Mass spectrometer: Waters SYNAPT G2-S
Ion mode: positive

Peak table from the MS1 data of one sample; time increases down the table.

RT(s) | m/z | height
923 | 551.467 | 5.0e3
926 | 859.682 | 9.5e3
926 | 871.681 | 6.9e3
926 | 349.183 | 4.6e3
926 | 881.717 | 4.1e3
931 | 661.614 | 9.5e3
931 | 701.603 | 6.9e3
931 | 897.696 | 5.1e3
931 | 239.149 | 4.0e3
934 | 842.706 | 1.4e4
934 | 465.393 | 1.4e4
934 | 843.702 | 1.4e4
934 | 367.334 | 9.5e3
934 | 869.714 | 9.4e3
934 | 796.707 | 8.7e3
934 | 660.665 | 8.4e3
934 | 618.517 | 8.2e3
934 | 830.693 | 6.6e3
934 | 1051.836 | 6.4e3
934 | 689.603 | 5.7e3
934 | 823.623 | 5.6e3
934 | 579.500 | 5.6e3
934 | 788.676 | 5.4e3
934 | 279.159 | 5.0e3
937 | 255.232 | 1.2e4
937 | 863.641 | 1.1e4
937 | 453.394 | 1.1e4
937 | 491.409 | 1.0e4
937 | 227.200 | 7.7e3
937 | 565.484 | 7.3e3
937 | 883.735 | 5.5e3
937 | 923.759 | 4.5e3
937 | 929.671 | 4.4e3
940 | 675.629 | 1.1e4
940 | 724.717 | 8.4e3
940 | 939.740 | 5.3e3
943 | 559.544 | 1.3e4
943 | 585.560 | 9.4e3
943 | 861.682 | 8.6e3
943 | 887.709 | 7.6e3
943 | 715.616 | 5.5e3
943 | 921.747 | 5.3e3
943 | 322.318 | 4.3e3
946 | 545.457 | 1.4e4
946 | 899.712 | 1.3e4
946 | 877.658 | 1.2e4
946 | 810.722 | 9.4e3
946 | 815.669 | 9.3e3
946 | 439.414 | 7.0e3
946 | 897.745 | 6.7e3
946 | 593.513 | 6.0e3
946 | 896.744 | 5.5e3
946 | 537.453 | 5.3e3
946 | 106.037 | 5.0e3
946 | 1168.853 | 4.6e3
949 | 915.686 | 1.3e4
949 | 831.651 | 1.2e4
949 | 430.090 | 1.2e4
949 | 505.425 | 1.1e4
949 | 703.621 | 9.6e3
949 | 425.399 | 8.8e3
949 | 937.811 | 7.3e3
952 | 689.644 | 1.4e4
952 | 1079.867 | 1.1e4
952 | 845.668 | 8.0e3
955 | 790.627 | 1.1e4
955 | 559.472 | 9.2e3
955 | 993.764 | 8.4e3
955 | 824.740 | 7.6e3
955 | 873.699 | 7.5e3
955 | 409.382 | 7.0e3
959 | 703.660 | 1.0e4
959 | 453.430 | 7.0e3
963 | 905.688 | 1.1e4
963 | 885.753 | 8.4e3
963 | 167.034 | 4.5e3
963 | 852.769 | 4.4e3
966 | 479.446 | 8.7e3
966 | 838.752 | 5.6e3
966 | 271.227 | 4.4e3
969 | 587.575 | 1.2e4
969 | 613.591 | 9.4e3
969 | 1107.899 | 8.2e3
969 | 467.446 | 7.3e3
969 | 297.242 | 6.1e3
969 | 302.143 | 4.8e3
972 | 717.675 | 8.8e3
975 | 503.107 | 1.3e4
975 | 575.575 | 1.3e4
975 | 123.117 | 3.8e3
978 | 237.222 | 1.2e4
978 | 709.597 | 1.1e4
978 | 705.674 | 1.0e4
978 | 885.769 | 9.2e3
978 | 889.720 | 5.5e3
981 | 219.211 | 1.1e4
981 | 337.273 | 1.0e4
981 | 481.461 | 8.8e3
984 | 993.869 | 1.3e4
984 | 341.018 | 1.0e4
984 | 223.064 | 9.6e3
984 | 357.068 | 8.4e3
984 | 431.086 | 7.2e3
984 | 245.226 | 6.5e3
988 | 325.274 | 1.3e4
988 | 587.503 | 1.3e4
988 | 493.462 | 1.0e4
988 | 719.691 | 8.9e3
988 | 495.266 | 8.9e3
988 | 507.477 | 7.6e3
991 | 615.606 | 7.4e3
991 | 121.101 | 5.0e3
994 | 912.800 | 1.0e4
998 | 263.237 | 8.5e3
998 | 95.086 | 4.8e3
998 | 109.101 | 4.4e3
1001 | 627.536 | 6.7e3
1001 | 214.090 | 4.5e3
1004 | 509.491 | 7.1e3
1004 | 135.117 | 5.9e3
1004 | 273.258 | 5.5e3
1007 | 495.476 | 1.3e4
1007 | 615.534 | 8.5e3
1007 | 521.492 | 8.0e3
1010 | 247.242 | 9.6e3
1010 | 552.332 | 5.2e3
1020 | 411.396 | 1.4e4
1023 | 523.508 | 9.7e3
1026 | 549.524 | 1.1e4
1026 | 258.098 | 7.2e3
1030 | 657.581 | 8.6e3
1030 | 561.559 | 6.7e3
1033 | 533.529 | 6.5e3
1036 | 645.581 | 1.1e4
1036 | 853.671 | 5.9e3
1039 | 673.613 | 1.1e4
1039 | 828.659 | 6.2e3
1039 | 430.244 | 5.5e3
1042 | 358.368 | 5.9e3
1046 | 605.586 | 1.2e4
1058 | 1012.927 | 1.4e4
1065 | 701.645 | 1.2e4
1068 | 439.414 | 1.4e4
1068 | 621.616 | 1.3e4
1075 | 453.430 | 1.2e4
1078 | 653.572 | 9.1e3
1093 | 798.742 | 9.0e3
1096 | 371.055 | 9.7e3
1100 | 760.725 | 1.2e4
1100 | 571.428 | 6.1e3
1104 | 837.694 | 6.1e3
1107 | 591.570 | 9.6e3
1110 | 787.752 | 1.2e4
1110 | 258.279 | 6.2e3
1110 | 660.486 | 6.2e3
1113 | 789.769 | 1.4e4
1113 | 761.736 | 1.3e4
1113 | 1039.958 | 1.2e4
1113 | 865.726 | 6.5e3
1113 | 786.666 | 6.1e3
1113 | 758.221 | 5.6e3
1116 | 427.304 | 6.8e3
1116 | 283.282 | 6.7e3
1119 | 803.784 | 1.4e4
1119 | 1053.973 | 1.1e4
1119 | 256.263 | 6.2e3
1119 | 617.512 | 6.1e3
1119 | 788.681 | 6.0e3
1119 | 388.394 | 5.5e3
1119 | 593.589 | 5.4e3
1119 | 895.767 | 5.3e3
1119 | 831.730 | 5.2e3
1119 | 804.706 | 5.1e3
1122 | 133.086 | 1.3e4
1122 | 358.368 | 6.2e3
1122 | 106.037 | 5.3e3
1125 | 508.445 | 5.7e3
1128 | 268.263 | 6.1e3
1128 | 593.943 | 5.9e3
1128 | 928.833 | 5.0e3
1133 | 680.514 | 9.4e3
1133 | 336.326 | 6.3e3
1136 | 609.382 | 6.9e3
1136 | 177.112 | 6.6e3
1136 | 900.749 | 6.2e3
1136 | 71.086 | 5.9e3
1136 | 322.318 | 5.5e3
1136 | 911.745 | 5.2e3
1136 | 706.502 | 4.8e3
1136 | 589.482 | 4.6e3
1139 | 371.228 | 1.3e4
1139 | 488.358 | 8.9e3
1139 | 287.237 | 8.6e3
1139 | 137.107 | 6.6e3
1139 | 897.780 | 5.6e3
1139 | 441.322 | 5.5e3
1139 | 666.603 | 5.5e3
1139 | 409.381 | 4.9e3
1139 | 941.794 | 4.8e3
1139 | 906.760 | 4.8e3
